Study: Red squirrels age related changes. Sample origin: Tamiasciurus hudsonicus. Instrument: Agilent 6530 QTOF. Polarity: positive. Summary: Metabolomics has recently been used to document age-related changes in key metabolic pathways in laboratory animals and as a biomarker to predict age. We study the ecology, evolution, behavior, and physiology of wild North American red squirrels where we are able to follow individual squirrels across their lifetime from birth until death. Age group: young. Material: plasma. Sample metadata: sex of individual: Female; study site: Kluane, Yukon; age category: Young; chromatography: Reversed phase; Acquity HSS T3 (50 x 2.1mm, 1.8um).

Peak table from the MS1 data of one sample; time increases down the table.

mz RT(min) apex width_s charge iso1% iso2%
79.055 4.60 1.8e3 5 - - -
424.211 4.60 1.8e3 4 - - -
248.119 4.67 3.0e3 4 - - -
247.172 4.67 2.3e3 4 - - -
130.006 4.68 1.8e3 21 - - -
167.014 4.68 2.6e3 67 - - -
184.994 4.68 1.7e3 20 - - -
248.118 4.69 3.5e3 5 - - -
261.144 4.71 7.6e3 5 1 17 -
132.102 4.72 1.7e3 81 - - -
155.068 4.73 4.0e3 5 1 11 -
175.034 4.91 1.8e3 10 - - -
226.016 4.92 2.1e3 9 - - -
162.056 4.93 2.6e3 6 - - -
218.017 4.93 1.8e3 7 - - -
155.013 4.93 3.9e3 6 - - -
224.029 4.93 2.0e3 4 - - -
381.106 4.94 3.3e3 5 1 27 -
210.044 4.95 2.8e3 9 - - -
239.147 4.95 1.8e3 6 - - -
261.130 4.96 5.7e3 6 - - -
242.062 4.96 1.7e3 9 - - -
239.061 4.97 2.8e3 3 - - -
256.085 4.97 1.8e3 5 - - -
130.159 4.98 4.0e3 6 1 17 -
184.995 4.99 1.8e3 16 - - -
183.099 5.03 2.5e3 10 1 18 -
185.000 5.06 2.0e3 3 - - -
190.050 5.08 3.1e3 8 - - -
257.093 5.08 1.9e3 6 - - -
149.004 5.08 2.0e3 22 - - -
277.134 5.13 3.1e3 6 - - -
275.139 5.15 3.2e3 5 - - -
167.067 5.17 2.2e3 8 - - -
197.078 5.19 2.3e3 6 - - -
143.959 5.19 1.9e3 46 - - -
295.129 5.19 3.6e3 5 - - -
199.156 5.22 2.1e3 5 2 30 -
158.999 5.23 2.6e3 60 - - -
96.961 5.24 1.8e3 48 - - -
130.004 5.24 1.7e3 21 - - -
116.029 5.25 3.2e3 102 - - -
259.087 5.27 3.1e3 5 - - -
144.023 5.32 1.8e3 11 - - -
167.013 5.34 2.7e3 22 - - -
107.029 5.37 2.0e3 46 - - -
143.963 5.39 1.7e3 4 - - -
923.013 5.44 2.9e3 1074 - - -
142.974 5.44 2.9e3 10 - - -
274.084 5.46 1.9e3 5 - - -
93.055 5.48 6.5e3 5 - - -
183.109 5.48 1.8e3 8 - - -
65.047 5.48 1.7e3 5 - - -
206.058 5.49 2.5e3 6 - - -
159.009 5.51 2.3e3 8 - - -
134.048 5.51 2.2e3 10 - - -
194.127 5.51 2.1e3 9 - - -
143.042 5.53 2.0e3 18 - - -
211.100 5.55 1.7e3 8 - - -
167.022 5.56 2.6e3 12 - - -
158.011 5.59 4.0e3 14 - - -
130.014 5.59 1.7e3 4 - - -
126.984 5.59 3.7e3 14 - - -
159.005 5.60 2.6e3 7 - - -
194.123 5.64 2.1e3 7 - - -
126.979 5.64 3.9e3 9 - - -
155.071 5.67 4.6e3 5 - - -
61.010 5.67 2.2e3 5 - - -
115.077 5.68 3.0e3 3 - - -
143.962 5.72 1.9e3 6 - - -
195.094 5.76 2.0e3 5 - - -
323.075 5.77 2.6e3 5 - - -
76.040 5.78 5.0e3 5 - - -
184.999 5.79 2.0e3 14 - - -
252.088 5.85 1.8e3 6 - - -
130.007 5.85 1.8e3 21 - - -
128.988 5.86 2.0e3 25 - - -
183.064 5.88 8.3e3 5 - - -
143.069 5.89 2.4e3 6 - - -
125.058 5.89 1.7e3 6 - - -
134.040 5.99 2.4e3 185 - - -
170.988 5.99 1.7e3 19 - - -
130.002 5.99 1.7e3 5 - - -
158.004 6.04 4.9e3 182 - - -
257.099 6.07 1.8e3 4 - - -
305.159 6.13 5.8e3 4 1 17 -
194.117 6.13 2.3e3 63 - - -
283.175 6.13 2.1e3 5 - - -
102.014 6.14 1.8e3 100 - - -
183.078 6.14 1.7e3 3 - - -
184.998 6.14 2.1e3 13 - - -
211.094 6.22 2.3e3 6 - - -
130.004 6.23 1.6e3 26 - - -
143.034 6.26 2.0e3 73 - - -
260.186 6.39 4.1e3 5 1 16 -
203.140 6.44 5.4e3 6 1 11 -
203.138 6.44 6.2e3 5 1 10 -
137.061 6.44 1.9e3 4 - - -
233.093 6.45 6.0e3 5 1 19 -
255.076 6.45 2.4e3 5 - - -
114.129 6.49 3.3e3 4 - - -
107.030 6.49 2.0e3 69 - - -
130.000 6.49 1.6e3 4 - - -
380.172 6.50 1.9e3 5 - - -
385.127 6.51 3.1e3 5 1 27 -
171.099 6.51 2.4e3 8 - - -
209.079 6.55 3.6e3 5 - - -
251.106 6.61 4.1e3 5 - - -
189.052 6.67 2.4e3 5 - - -
202.143 6.67 1.6e3 5 - - -
149.061 6.68 1.8e3 5 - - -
107.046 6.69 3.0e3 3 - - -
369.132 6.75 2.5e3 5 1 31 -
329.139 6.75 2.3e3 5 - - -
139.112 6.79 6.7e3 4 1 14 -
142.966 6.84 3.5e3 126 - - -
167.013 6.88 3.5e3 101 - - -
183.062 6.89 1.7e3 3 - - -
273.181 6.92 2.8e3 5 1 20 -
116.030 6.95 3.2e3 130 - - -
255.129 6.98 3.6e3 4 1 15 -
174.113 6.98 2.1e3 7 - - -
196.095 6.99 2.8e3 6 - - -
139.965 6.99 1.7e3 60 - - -
216.063 7.03 7.8e3 5 1 13 -
194.080 7.03 4.1e3 4 - - -
194.111 7.03 2.8e3 5 - - -
130.003 7.03 1.8e3 5 - - -
126.088 7.03 1.7e3 48 - - -
194.116 7.05 2.9e3 6 - - -
184.999 7.09 2.4e3 13 - - -
215.133 7.13 3.3e3 4 - - -
327.204 7.15 2.3e3 5 - - -
349.184 7.16 7.1e3 5 - - -
344.228 7.16 2.6e3 4 - - -
327.201 7.16 2.4e3 5 1 21 -
126.088 7.17 1.6e3 10 - - -
297.139 7.18 3.4e3 4 - - -
241.098 7.20 1.7e3 5 - - -
185.002 7.28 2.1e3 5 - - -
184.996 7.30 2.3e3 7 - - -
143.034 7.31 2.1e3 41 - - -
128.107 7.34 4.6e3 6 - - -
132.102 7.34 3.4e3 6 - - -
156.102 7.34 3.2e3 5 - - -
149.003 7.35 2.7e3 124 - - -
86.097 7.35 1.6e3 6 - - -
126.087 7.42 1.8e3 5 - - -
144.023 7.43 1.7e3 38 - - -
170.987 7.44 1.8e3 59 - - -
215.126 7.44 5.2e3 5 1 13 -
242.176 7.47 7.9e3 5 1 17 -
184.997 7.48 2.4e3 9 - - -
181.084 7.50 2.8e3 5 - - -
283.133 7.55 7.8e3 5 1 20 -
329.139 7.56 5.1e3 5 - - -
311.128 7.56 2.7e3 4 1 27 -
182.566 7.56 1.7e3 5 - - -
206.082 7.57 4.8e3 5 - - -
215.126 7.59 2.2e3 10 - - -
228.063 7.60 2.8e3 6 - - -
185.000 7.66 2.4e3 5 - - -
167.069 7.67 3.2e3 4 - - -
241.106 7.67 2.3e3 5 - - -
183.101 7.69 2.3e3 6 - - -
377.146 7.75 3.6e3 4 1 25 -
181.086 7.80 1.9e3 5 - - -
146.063 7.81 2.4e3 5 - - -
147.058 7.83 8.0e3 5 - - -
184.997 7.87 2.5e3 23 - - -
170.117 7.88 1.9e3 5 - - -
210.111 7.89 2.6e3 5 - - -
230.079 7.90 5.4e3 5 - - -
208.098 7.90 5.1e3 5 1 20 -
239.090 7.90 4.4e3 5 - - -
227.091 7.90 3.9e3 6 - - -
319.079 8.01 2.7e3 5 - - -
239.091 8.05 4.0e3 5 - - -
393.211 8.06 8.6e3 4 1 23 -
371.227 8.06 2.9e3 4 - - -
128.107 8.07 4.5e3 9 - - -
388.255 8.07 3.5e3 4 1 20 -
142.965 8.10 3.3e3 46 - - -
150.089 8.10 1.9e3 8 - - -
247.109 8.11 4.9e3 5 1 19 -
184.995 8.11 2.0e3 6 - - -
269.092 8.12 2.9e3 6 1 26 -
143.033 8.12 2.3e3 71 - - -
126.087 8.16 2.0e3 67 - - -
184.998 8.21 2.7e3 2 - - -
251.104 8.30 6.1e3 5 - - -
253.098 8.30 4.0e3 5 - - -
275.079 8.30 2.0e3 5 - - -
273.086 8.32 3.0e3 4 - - -
170.989 8.32 1.7e3 18 - - -
184.997 8.33 2.2e3 5 - - -
204.123 8.41 2.1e3 5 - - -
184.992 8.43 2.5e3 4 - - -
122.053 8.45 1.8e3 41 - - -
83.086 8.46 1.9e3 5 - - -
